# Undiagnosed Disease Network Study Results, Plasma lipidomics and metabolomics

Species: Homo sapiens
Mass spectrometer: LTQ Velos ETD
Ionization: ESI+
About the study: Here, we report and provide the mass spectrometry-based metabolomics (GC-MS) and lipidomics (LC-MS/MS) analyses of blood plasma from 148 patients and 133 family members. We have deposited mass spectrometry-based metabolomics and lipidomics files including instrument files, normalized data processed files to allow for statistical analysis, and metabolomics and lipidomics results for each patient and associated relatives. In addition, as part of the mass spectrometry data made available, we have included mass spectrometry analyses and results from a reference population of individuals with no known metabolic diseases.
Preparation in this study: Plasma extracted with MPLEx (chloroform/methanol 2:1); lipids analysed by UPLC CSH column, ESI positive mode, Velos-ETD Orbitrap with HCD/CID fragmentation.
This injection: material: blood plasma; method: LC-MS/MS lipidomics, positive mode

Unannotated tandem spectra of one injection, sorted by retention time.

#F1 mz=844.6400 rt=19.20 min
184.1111:137 502.4333:21 520.6177:21 773.5944:33 785.4841:324 786.6014:999 791.2001:20 806.6106:764 807.6820:262 815.6475:31 826.5624:25

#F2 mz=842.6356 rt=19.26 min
502.3887:21 659.5667:110 783.5326:975 784.6310:999 842.6387:40

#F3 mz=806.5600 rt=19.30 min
146.9817:501 184.0732:85 465.2375:30 601.5184:278 623.5005:999 747.4926:561 806.5667:343

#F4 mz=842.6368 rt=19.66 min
184.1264:184 550.4631:39 657.6306:26 659.6709:33 782.6357:170 783.5795:999 784.6374:415

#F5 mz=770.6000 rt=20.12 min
184.0687:999 185.0745:232 186.0863:59 503.5029:21

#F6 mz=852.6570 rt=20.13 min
184.0689:40 283.2978:24 464.4683:67 465.3975:61 478.2796:23 487.3903:24 490.4437:177 505.4081:27 513.4995:24 586.7717:29 656.5958:25 662.7530:27 669.7242:183 672.3492:23 681.5725:29 695.9283:24 711.0675:34 711.8625:104 716.6010:25 720.6710:23 735.8136:30 740.7554:25 763.4369:35 792.7988:193 793.6546:999 794.7362:961 795.7250:40 806.9388:25 816.7953:38 818.8400:23 820.7590:40 822.5585:49 832.7783:30 834.5272:104 835.1478:37 836.0469:50

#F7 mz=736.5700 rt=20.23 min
124.9997:33 184.0732:999 185.0768:253 186.0775:103

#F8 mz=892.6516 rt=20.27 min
490.4501:37 760.8094:31 761.6617:121 833.5560:88 834.6464:999 835.3170:23 892.6487:137

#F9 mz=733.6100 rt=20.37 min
184.0448:999 185.0478:323 186.0528:130 609.5247:33 715.6876:174

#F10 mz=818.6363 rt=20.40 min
184.1260:238 478.3944:21 504.4152:25 676.8134:42 759.6722:189 760.6996:999 801.7359:22

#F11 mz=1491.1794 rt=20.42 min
713.6885:21 731.6753:543 745.7057:38 760.6782:746 774.6785:95 943.1598:86 943.7710:999

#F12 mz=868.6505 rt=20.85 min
464.4094:41 502.3129:263 504.4160:31 506.4141:92 584.4003:47 685.3430:23 808.6905:305 809.5887:435 810.6110:999 850.6014:21

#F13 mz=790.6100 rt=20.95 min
124.9995:32 184.0733:999 185.0769:397 186.0777:393 187.0809:86

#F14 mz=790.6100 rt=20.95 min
184.0694:999 185.0509:440 186.0369:380 187.0394:87 648.6242:22

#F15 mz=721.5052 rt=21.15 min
146.9819:60 184.0732:999 185.0765:202 186.0764:107 280.2997:344 281.3037:124 344.2924:60 355.9009:55 511.3693:57 524.5015:67 572.9180:59 663.9066:60

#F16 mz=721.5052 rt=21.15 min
184.1220:999 185.1259:404 186.1176:162 265.0920:65 280.3335:274 353.0435:41 385.9837:42 401.2253:51 405.4604:71 442.2207:79 443.4250:52 461.2062:78 464.3128:80 481.1516:43 488.1349:46 496.4437:101 521.4556:41 524.8539:37 548.3674:41 549.5404:42 558.1979:55 559.5927:76 575.6877:129 581.0616:148 591.3738:38 597.6877:457 617.4472:38 632.3781:57 661.6587:117 663.6381:98 675.6542:58 677.4930:76 678.9483:50 685.0373:141 703.6969:218 704.6342:197

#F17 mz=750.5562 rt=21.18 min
184.0486:999 185.0482:185 186.0870:35 361.2982:51 364.2943:229 387.4629:61 390.2948:228 392.3773:68 603.6873:24 609.6762:69 625.6578:660 626.6454:624 663.4966:95 706.0624:22 706.6672:73 707.6385:148 732.6829:81

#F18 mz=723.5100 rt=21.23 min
184.0226:259 185.1394:169 186.1039:157 335.3362:47 387.1393:32 417.2689:73 423.2568:44 424.9386:31 469.4411:32 479.3524:43 480.9991:36 492.9296:60 533.5686:67 549.5009:42 576.6583:167 577.6934:103 580.9473:32 593.4587:50 598.5793:246 599.5334:694 600.1609:46 603.6797:65 607.4602:80 608.5099:36 609.5543:34 621.8759:44 625.6352:360 662.8233:72 663.5372:671 664.5776:999 679.4551:56 680.5723:32 703.6420:35 704.9092:77 705.7194:326 706.5269:240

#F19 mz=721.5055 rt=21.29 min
124.9997:23 184.0731:999 185.0768:269 186.0776:147

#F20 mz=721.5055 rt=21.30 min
184.0390:999 185.0477:351 186.1025:152 283.2698:27 463.5334:20 479.3427:62 480.3545:58 481.3654:22 575.6066:21 597.5806:55 645.3139:21 703.6622:41 704.7655:33

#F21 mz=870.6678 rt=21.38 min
184.1204:110 550.5059:24 810.5941:43 811.6575:191 812.6902:999

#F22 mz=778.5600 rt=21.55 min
385.3008:175 386.2656:321 387.3118:179 389.3517:90 390.3090:223 392.2997:726 393.2917:999 394.2822:438 637.6024:42 653.6686:25 748.8826:27 759.6484:153 760.5991:395

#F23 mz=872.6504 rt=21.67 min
184.0396:999 464.3241:28 490.3894:97 491.4482:30 562.5285:27 689.6299:34 811.7317:44 812.6683:241 813.6025:206 854.6914:25 855.6881:40 872.6621:289

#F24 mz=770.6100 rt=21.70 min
184.0796:999 364.2651:25 502.3517:99 508.4028:27 629.6012:551 710.5948:132 711.6484:42

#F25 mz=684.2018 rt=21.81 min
147.0656:67 149.0448:368 167.0554:58 207.0320:75 209.0114:27 221.0843:492 223.0637:69 225.0429:382 239.0948:193 266.2841:285 266.9991:91 281.0508:195 285.0094:272 292.2998:69 295.1026:25 299.0617:159 324.9871:35 341.0177:998 342.9958:24 355.0699:659 359.0282:999 400.9846:167 415.0357:31 418.9958:66 429.0885:337 475.0036:81

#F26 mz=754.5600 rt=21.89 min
361.2976:139 362.2922:243 363.2887:146 392.3060:672 393.2818:999 394.2938:521 613.5529:21 735.5963:87 736.6122:401

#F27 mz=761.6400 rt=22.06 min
184.0677:999 185.0600:240 186.0616:114 742.8511:29 743.7376:205

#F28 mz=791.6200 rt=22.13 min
124.9997:41 184.0732:999 185.0768:298 186.0775:172

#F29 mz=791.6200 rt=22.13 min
184.0859:999 185.0533:276 186.0275:131 769.4680:20

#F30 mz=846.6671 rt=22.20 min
92.9967:77 125.0005:71 146.9816:308 184.0733:999 234.7843:61 294.9177:68 421.0054:71 428.3341:78 570.9771:57 588.2042:62 596.8277:54 641.5951:116 663.5696:158 714.6328:69 722.9958:73 787.5543:252

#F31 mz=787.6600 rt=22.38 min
184.0292:999 185.0764:211 186.0689:65 663.6859:29 768.8627:57 769.7789:134 787.6599:31

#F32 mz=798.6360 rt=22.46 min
184.0785:999 656.6817:22 657.6248:64 738.6540:54 739.5955:61 798.6423:504

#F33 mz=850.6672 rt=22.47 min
184.0370:999 562.5198:28 790.6787:103 791.6566:151 820.8619:21

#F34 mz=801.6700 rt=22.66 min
184.0395:999 185.0502:195 186.0267:49 771.3049:20 782.7463:102 783.7106:136

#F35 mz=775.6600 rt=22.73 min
184.0803:999 185.0702:189 186.0774:48 756.7906:94 757.8640:101

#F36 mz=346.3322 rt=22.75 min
81.1002:93 93.0500:41 96.1040:49 99.1086:33 100.1119:47 107.1335:42 109.0981:52 121.1202:169 124.0864:23 135.1281:172 136.1732:49 149.1940:100 153.1130:26 163.1753:52 167.2022:28 172.2228:63 254.3025:534 271.3382:100 272.3264:999 328.2933:60 329.1722:31

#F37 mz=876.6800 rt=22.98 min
184.0558:999 185.0701:59 526.4100:46 527.3908:57 528.4586:20 564.5677:25 589.6193:20 815.8296:66 816.7130:327 817.6810:157 840.7554:22 858.8124:21

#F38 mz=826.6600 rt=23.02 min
184.0699:999 185.0743:155 186.0902:48 766.6997:31 767.6707:55 796.5648:32

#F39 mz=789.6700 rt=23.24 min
184.0954:999 185.0392:166 186.0814:34 770.7255:171 771.7494:82

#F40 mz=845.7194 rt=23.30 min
100.9185:27 104.1061:46 184.0732:999 185.0764:103 186.0778:61 264.2659:35 333.7841:30 490.4170:28 507.4104:37 521.3339:60 521.8317:90 602.6561:29 612.6050:105 613.6097:50 615.1367:32 624.8738:23 631.9427:27 783.2747:35
